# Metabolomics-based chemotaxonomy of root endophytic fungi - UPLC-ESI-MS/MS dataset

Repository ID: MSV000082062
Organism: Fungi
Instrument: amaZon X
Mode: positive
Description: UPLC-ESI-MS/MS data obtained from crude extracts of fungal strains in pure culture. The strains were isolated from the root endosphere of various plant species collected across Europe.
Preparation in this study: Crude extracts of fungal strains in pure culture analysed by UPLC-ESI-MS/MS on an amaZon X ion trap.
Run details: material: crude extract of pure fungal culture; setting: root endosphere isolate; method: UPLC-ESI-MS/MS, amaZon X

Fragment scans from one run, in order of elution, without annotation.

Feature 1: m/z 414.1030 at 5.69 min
162.192,7  182.133,7  191.990,10  194.159,7  223.179,13
255.028,10  256.147,7  270.127,8  288.115,9  336.078,8
344.200,10  364.381,7  366.112,14  366.976,7  368.079,11
372.714,7  377.173,10  382.074,10  385.229,6  394.307,51
395.233,43  396.140,46  396.366,12  396.993,12  397.205,20
398.257,14  399.234,9  412.294,100

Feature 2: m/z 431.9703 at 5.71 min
136.064,4  150.148,7  185.140,3  195.105,4  201.117,9
219.099,5  225.149,6  228.085,4  232.186,5  251.216,5
253.078,8  314.241,4  341.196,3  342.255,4  358.321,12
377.241,4  385.146,4  394.298,34  395.162,4  397.117,4
400.333,8  402.369,5  410.022,5  412.300,100  413.273,25
414.252,17  415.270,6  430.282,21

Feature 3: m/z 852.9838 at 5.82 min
398.322,22  399.283,6  706.408,100  707.398,45  708.395,10

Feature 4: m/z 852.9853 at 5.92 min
398.350,22  399.325,7  560.367,4  562.393,2  706.410,100
707.429,43  708.425,9

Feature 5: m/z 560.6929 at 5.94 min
366.324,3  367.279,2  380.324,11  381.331,3  398.312,100
399.331,26  400.348,3  542.411,5  543.310,3

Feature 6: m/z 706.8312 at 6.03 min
380.345,9  381.367,2  398.320,46  399.301,15  560.357,100
561.344,33  562.315,6  688.354,4  689.414,4

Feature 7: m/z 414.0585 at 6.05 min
133.106,3  142.027,3  143.069,3  144.984,3  157.097,4
162.160,4  169.074,3  172.180,4  183.125,3  194.066,3
209.254,3  211.101,7  251.226,5  253.151,5  256.240,2
261.178,3  370.232,3  380.986,6  382.305,6  384.170,3
394.330,22  395.090,4  395.288,7  396.289,100  397.270,31
397.410,3  398.283,5  412.328,60

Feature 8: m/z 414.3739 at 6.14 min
142.116,2  181.091,2  223.129,2  251.169,5  269.111,2
370.045,3  382.279,8  384.223,3  394.326,13  395.308,3
396.284,100  397.251,34  398.288,9  412.299,15

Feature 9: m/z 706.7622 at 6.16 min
366.323,3  380.413,5  398.306,43  399.266,9  551.213,3
560.333,100  561.318,33  563.371,4  631.295,3  663.210,2
670.257,2  674.257,4  675.151,2  687.017,2  688.073,5
689.502,2

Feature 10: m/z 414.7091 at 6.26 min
127.897,3  129.095,3  145.076,5  147.172,3  159.142,3
170.156,3  197.005,2  211.022,2  227.210,4  239.192,2
253.174,14  269.085,3  283.255,3  300.959,3  326.188,3
331.116,2  363.241,7  366.085,5  368.210,3  379.296,7
382.245,5  385.353,3  389.853,5  395.151,6  396.286,100
397.362,34  398.269,9  399.305,4

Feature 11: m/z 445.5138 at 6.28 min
181.108,6  209.124,6  223.204,7  265.124,6  283.101,5
285.162,19  294.241,24  311.091,13  312.113,8  330.149,17
348.237,54  357.174,6  391.230,13  398.283,8  399.204,11
409.241,66  410.270,20  411.313,8  412.258,12  416.312,15
417.268,8  422.153,100  423.143,29  424.170,6  426.291,47
427.232,97  428.291,49  429.275,15

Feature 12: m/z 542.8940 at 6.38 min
204.168,2  366.267,2  380.328,14  381.350,6  440.317,100
441.319,29  442.267,5

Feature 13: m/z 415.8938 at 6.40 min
159.116,4  195.022,5  209.235,4  251.042,5  254.084,3
269.163,7  270.055,5  285.241,5  288.990,3  302.222,4
317.209,3  319.304,4  328.206,4  329.088,3  335.178,3
348.685,3  353.959,3  360.069,9  378.835,5  380.415,3
384.128,3  386.994,4  396.356,54  397.080,4  397.353,17
398.317,25  399.207,12  414.314,100

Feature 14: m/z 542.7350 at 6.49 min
366.310,3  380.321,18  381.418,4  398.367,6  440.353,100
441.336,29  442.357,6

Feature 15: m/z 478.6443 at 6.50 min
380.341,100  381.326,27  382.284,10  398.313,50  399.348,8
400.349,3

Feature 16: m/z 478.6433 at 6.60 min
379.307,3  380.308,100  381.329,27  382.309,8  398.310,54
399.353,14

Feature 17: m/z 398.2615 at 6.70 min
126.164,32  128.006,11  141.099,10  142.152,14  143.120,11
145.117,11  147.151,9  152.158,10  155.092,7  157.119,33
159.095,21  164.176,15  166.160,14  169.045,11  171.037,14
183.048,11  197.120,19  211.154,11  224.147,7  253.141,40
254.127,8  327.246,47  328.222,10  380.293,26  381.406,9
382.262,13  383.298,31  396.311,100

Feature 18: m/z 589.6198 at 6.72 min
181.109,15  197.173,4  209.130,13  210.060,5  268.101,12
293.124,3  294.120,11  294.908,2  322.134,100  323.155,16
353.278,4  380.677,2  381.190,22  382.166,4  393.177,79
393.905,4  394.181,10  459.224,2  476.221,4  571.379,4

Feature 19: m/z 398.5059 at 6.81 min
126.149,38  129.084,51  133.112,17  141.065,20  142.143,15
143.065,55  145.102,31  147.067,35  155.104,28  157.103,100
158.113,15  159.016,32  164.106,14  171.182,38  181.173,19
183.209,25  195.147,14  197.022,25  199.115,15  206.147,14
236.147,26  253.204,48  281.191,26  327.284,72  354.340,15
380.138,45  382.320,44  383.296,54

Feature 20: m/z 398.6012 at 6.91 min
126.155,33  128.027,18  142.058,24  143.046,19  145.123,29
147.090,29  157.105,71  158.055,18  159.169,40  170.025,14
175.131,23  183.177,11  197.008,21  197.193,12  199.127,14
225.103,13  253.164,100  327.310,82  328.228,58  339.294,14
340.168,14  368.150,66  369.144,20  380.381,17  381.366,21
382.314,36  383.235,71  396.342,40

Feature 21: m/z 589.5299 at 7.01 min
181.081,9  182.210,3  209.142,17  210.155,4  268.136,16
269.059,3  293.678,6  294.164,5  295.193,3  322.143,100
323.153,21  381.177,21  382.141,5  393.217,82  394.204,17
476.321,4  506.258,4  571.299,4

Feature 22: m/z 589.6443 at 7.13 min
181.114,6  209.087,12  209.985,2  268.094,6  293.269,4
294.194,6  321.714,7  322.139,74  323.130,9  355.216,3
380.988,2  381.223,10  383.123,2  392.347,3  392.734,7
393.190,100  394.105,4  458.938,2  476.305,5  478.218,7
506.241,75  520.236,3  563.309,3  570.223,7  571.251,14
572.192,6  573.217,4  573.606,3

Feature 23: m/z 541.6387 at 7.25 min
380.258,3  396.314,20  397.364,7  424.258,2  440.362,10
441.279,5  495.353,100  496.351,33  497.392,9  505.240,3
506.203,2  523.193,5  524.158,3  525.234,2

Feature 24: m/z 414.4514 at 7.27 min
136.064,4  150.145,94  151.112,8  152.182,9  159.085,4
164.201,5  191.208,4  204.170,93  205.156,12  253.046,7
271.198,6  316.141,4  325.941,6  326.330,5  329.088,4
354.192,7  356.204,8  359.231,5  360.106,5  368.326,4
377.189,6  382.257,67  383.282,10  395.345,10  396.241,100
397.281,52  398.252,70  412.283,12

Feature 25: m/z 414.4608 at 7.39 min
150.150,52  161.090,7  163.074,11  176.060,62  176.965,8
189.105,15  190.122,18  203.017,9  204.164,45  205.191,8
217.097,7  232.069,18  233.203,28  253.189,14  255.151,15
271.158,8  273.177,10  350.101,9  354.111,10  356.247,18
359.173,9  382.278,36  387.181,10  395.277,50  396.295,100
397.270,46  398.320,47  412.307,14

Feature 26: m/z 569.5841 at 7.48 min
353.163,12  354.090,2  439.219,3  509.258,100  510.249,29
511.280,7

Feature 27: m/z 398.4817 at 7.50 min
143.109,19  145.145,13  147.139,24  157.086,31  159.172,18
169.110,14  171.032,36  175.203,15  197.030,22  213.131,15
225.149,20  227.083,14  253.173,69  255.080,15  269.141,16
271.184,53  283.263,18  285.265,14  327.223,47  363.182,14
371.220,21  379.019,38  380.236,28  381.269,77  382.303,26
382.448,16  383.354,31  396.335,100

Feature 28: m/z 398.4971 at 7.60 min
117.157,14  126.136,20  131.073,11  145.069,14  149.010,11
157.149,31  159.122,19  209.060,14  211.086,22  241.039,11
253.232,30  269.200,16  282.256,13  298.140,11  310.070,18
311.079,14  327.228,28  368.209,22  378.271,30  379.243,45
380.271,42  381.210,15  381.359,13  382.275,12  383.294,26
394.370,31  395.260,18  396.299,100

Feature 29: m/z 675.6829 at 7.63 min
398.188,5  415.341,2  528.340,5  529.401,4  534.341,4
585.342,20  586.368,6  587.297,2  603.327,8  604.372,2
613.330,16  614.312,3  629.388,16  630.399,6  631.309,100
632.291,40  633.292,6  639.300,8  640.380,4  647.329,10
648.370,6  657.335,55  658.348,25  659.299,6

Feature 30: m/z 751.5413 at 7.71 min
252.073,3  253.120,5  261.177,2  269.188,3  285.170,4
305.210,2  310.118,4  330.171,6  340.174,100  341.171,16
358.123,73  358.836,3  359.134,15  360.383,3  376.163,26
376.656,7  377.223,5  377.663,10  379.162,3  380.209,3
382.240,5  382.820,2  384.366,3  386.401,3  398.053,5
732.536,3  733.266,10  734.172,4

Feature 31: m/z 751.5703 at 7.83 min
211.150,2  249.076,2  251.184,4  278.220,2  279.133,3
280.232,2  281.108,4  292.125,15  295.044,4  311.010,4
322.171,6  330.122,4  340.159,54  341.155,7  358.135,100
358.748,2  359.167,15  376.124,5  378.899,3  380.928,2
714.929,2  715.254,8  716.373,2  732.676,3  733.019,4
733.975,2

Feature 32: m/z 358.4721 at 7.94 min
153.038,4  170.075,34  187.137,2  211.146,3  227.146,2
251.165,3  253.110,3  271.176,4  285.184,7  286.078,3
292.133,30  296.207,2  297.153,2  312.123,5  314.191,19
315.158,2  316.095,3  322.166,3  328.144,3  330.188,17
339.228,2  340.150,100  341.153,7

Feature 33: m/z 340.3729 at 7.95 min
130.063,26  155.072,16  199.153,31  211.144,100  212.153,11
223.163,10  227.098,10  249.137,12  251.145,28  253.158,22
254.179,8  261.114,9  277.168,16  279.153,30  280.152,9
281.137,25  292.141,44  294.224,12  295.108,21  303.223,12
304.189,11  305.127,26  307.298,12  310.122,39  311.148,26
312.262,10  322.177,53  323.150,28

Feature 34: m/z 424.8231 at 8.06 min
187.135,8  239.172,8  243.207,8  245.124,9  261.114,9
265.044,8  267.157,12  271.138,9  283.170,8  307.176,12
325.133,15  335.223,12  337.129,12  351.184,8  353.185,13
359.220,10  363.274,11  377.286,9  387.223,12  388.232,8
389.245,23  395.214,15  396.320,39  397.321,14  405.262,100
406.230,50  407.249,86  408.268,16

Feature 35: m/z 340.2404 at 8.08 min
130.053,23  142.074,28  155.064,26  199.137,32  211.173,100
212.080,16  223.105,20  225.147,14  225.834,14  227.204,17
247.014,17  249.207,17  251.107,47  261.221,19  277.120,21
279.159,40  280.155,14  281.162,21  292.197,59  293.072,13
295.170,24  304.106,19  305.053,31  310.181,79  311.117,30
321.118,18  322.148,61  323.243,24

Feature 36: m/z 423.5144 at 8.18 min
165.111,8  189.070,9  231.171,10  245.227,8  271.212,8
272.992,7  279.164,9  295.133,20  297.189,8  325.214,7
351.123,22  361.190,10  363.159,14  369.210,18  370.139,9
377.228,12  378.315,14  379.157,9  381.268,9  387.209,22
388.941,9  389.228,21  397.188,11  404.801,8  405.253,100
406.231,32  407.239,83  408.164,8

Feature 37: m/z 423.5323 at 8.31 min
217.148,5  242.997,6  263.277,5  265.112,5  281.193,13
295.129,8  307.190,6  321.216,9  335.196,11  339.187,13
347.232,5  351.079,9  353.320,6  359.255,7  362.256,5
363.281,11  377.212,13  379.307,6  383.244,5  387.243,30
388.236,13  395.296,22  396.050,7  397.187,5  404.184,17
405.254,100  406.225,29  407.298,27

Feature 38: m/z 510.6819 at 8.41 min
236.174,3  358.247,2  396.293,100  397.312,30  398.310,8
399.335,3  473.295,3  475.226,3  476.259,2  491.200,5
492.245,6  493.169,4  494.315,12

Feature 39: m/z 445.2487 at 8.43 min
164.027,8  201.159,6  235.134,6  263.160,13  285.145,11
321.181,7  323.255,6  331.135,10  341.292,9  343.187,7
354.203,6  372.966,6  381.223,8  383.295,9  389.252,7
398.234,6  401.244,9  407.301,40  408.281,18  409.277,27
410.295,19  415.290,9  422.143,16  425.273,83  426.295,58
427.277,100  428.269,18  429.257,12

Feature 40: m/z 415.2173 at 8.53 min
117.121,2  119.086,100  120.123,7  127.009,5  133.093,16
145.015,2  151.087,4  247.051,11  251.127,2  259.077,6
277.072,10  279.085,6  295.062,29  397.147,11

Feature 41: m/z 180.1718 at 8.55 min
152.053,100  162.986,38

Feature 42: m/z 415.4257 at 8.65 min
117.123,3  119.125,100  120.120,7  127.033,5  133.116,14
173.986,3  233.095,5  245.174,3  247.035,7  247.972,2
259.096,3  277.030,9  278.085,4  295.022,29  345.162,2
351.240,2  396.201,3  397.181,21

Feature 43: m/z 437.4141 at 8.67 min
161.122,34  227.137,14  243.111,12  253.152,10  267.104,16
277.299,13  279.192,13  303.074,100  304.079,9  309.119,12
332.930,10  363.139,27  363.356,9  390.337,9  401.284,9
403.224,11  407.232,20  408.243,26  408.398,12  409.277,12
410.860,10  414.414,10  415.301,11  417.330,19  418.138,17
419.166,38  420.092,16  421.292,30

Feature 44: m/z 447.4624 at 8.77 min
177.116,2  247.175,48  248.176,10  265.151,2  411.255,5
412.257,3  417.289,3  429.287,100  430.285,23  431.303,3

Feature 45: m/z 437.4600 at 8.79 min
198.169,9  257.107,8  264.110,7  280.085,8  281.203,14
291.215,9  303.103,32  304.037,9  315.142,8  324.245,8
331.145,7  364.295,6  367.142,9  369.025,8  378.096,8
379.200,12  390.133,10  392.198,7  401.335,13  402.212,9
408.261,13  409.275,7  410.252,9  415.241,9  418.255,24
419.286,31  420.175,100  421.236,20

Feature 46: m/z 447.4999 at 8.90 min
247.150,24  248.210,4  249.159,3  265.169,5  266.170,3
375.288,2  386.236,2  402.161,2  405.040,2  411.286,9
412.255,4  415.164,3  417.258,3  423.217,3  428.324,22
429.294,100  430.282,31  431.315,3

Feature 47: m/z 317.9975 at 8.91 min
120.161,5  252.282,4  264.266,3  265.279,6  270.270,7
272.335,4  282.259,58  283.242,10  300.282,100  301.240,11

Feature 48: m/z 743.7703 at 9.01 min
365.075,9  367.063,7  394.063,8  395.117,11  483.185,8
509.220,6  535.207,6  537.261,8  538.261,5  539.208,37
540.190,14  541.113,9  551.202,13  555.199,5  565.255,6
567.135,10  569.208,65  570.195,18  581.182,6  620.215,10
683.312,14  684.398,7  695.338,7  713.320,100  714.364,47
715.292,9  725.267,8  726.242,6

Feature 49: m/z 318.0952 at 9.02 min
106.145,5  116.959,3  120.106,7  123.113,2  239.076,3
252.288,2  257.060,2  264.235,5  265.247,8  270.247,13
271.178,3  272.153,3  273.126,3  275.172,2  280.238,2
281.126,3  282.262,46  283.205,3  284.211,2  298.334,3
299.180,8  300.273,100  301.299,11  304.053,2

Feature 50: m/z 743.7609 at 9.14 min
335.005,7  351.104,7  365.134,11  393.088,6  395.144,5
483.150,8  509.213,7  513.212,9  537.243,7  538.174,6
539.165,39  541.180,14  551.157,10  567.232,9  568.136,9
569.200,83  570.132,22  581.234,8  620.184,10  683.242,13
684.321,6  695.307,14  696.412,6  713.329,100  714.322,56
715.284,12  725.311,13  726.287,6

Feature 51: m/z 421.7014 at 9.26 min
142.081,3  157.059,3  170.150,3  188.078,6  284.151,4
293.197,12  297.061,3  309.117,2  315.139,2  361.169,9
366.193,2  377.230,3  380.287,3  384.298,6  394.186,2
398.323,100  398.896,2  399.337,34  400.355,7  402.226,4
403.282,13  404.353,3  405.148,3  405.348,2  408.345,6
412.316,20  412.793,11  413.275,3
